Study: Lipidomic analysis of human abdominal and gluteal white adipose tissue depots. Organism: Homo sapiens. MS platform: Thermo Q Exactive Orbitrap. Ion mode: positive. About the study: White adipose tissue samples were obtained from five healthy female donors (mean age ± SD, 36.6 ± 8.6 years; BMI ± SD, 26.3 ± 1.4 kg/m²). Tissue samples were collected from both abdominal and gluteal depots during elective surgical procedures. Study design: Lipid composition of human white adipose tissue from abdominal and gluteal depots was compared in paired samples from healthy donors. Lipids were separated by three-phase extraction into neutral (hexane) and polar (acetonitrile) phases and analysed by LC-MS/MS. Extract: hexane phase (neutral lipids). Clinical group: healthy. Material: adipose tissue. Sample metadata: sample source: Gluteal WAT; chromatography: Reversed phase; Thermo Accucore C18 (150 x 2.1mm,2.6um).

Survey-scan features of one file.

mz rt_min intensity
629.478 11.30 1.7e5
575.467 11.30 1.5e5
652.554 11.30 1.2e5
598.446 11.30 6.9e4
741.567 11.39 1.1e5
430.378 11.39 1.1e5
550.630 11.39 9.9e4
715.551 11.39 8.0e4
301.901 11.39 7.2e4
371.281 11.39 6.6e4
736.611 11.44 1.5e5
396.908 11.44 8.2e4
479.263 11.44 7.1e4
686.558 11.48 2.0e5
391.108 11.52 6.9e4
596.528 11.57 2.0e5
586.506 11.57 1.8e5
601.483 11.57 1.6e5
762.627 11.57 1.0e5
290.867 11.61 1.3e5
767.583 11.61 8.1e4
527.907 11.61 6.9e4
495.835 11.61 6.8e4
375.845 11.61 6.5e4
848.275 11.66 9.1e5
461.365 11.66 7.9e4
424.204 11.66 7.5e4
369.265 11.66 6.8e4
385.236 11.66 6.4e4
768.708 11.66 6.0e4
452.235 11.70 8.2e4
628.500 11.70 8.1e4
446.889 11.70 7.1e4
284.911 11.70 6.5e4
709.827 11.70 6.4e4
259.191 11.70 6.0e4
568.579 11.75 1.5e5
522.855 11.75 7.0e4
532.884 11.75 7.0e4
561.111 11.75 7.0e4
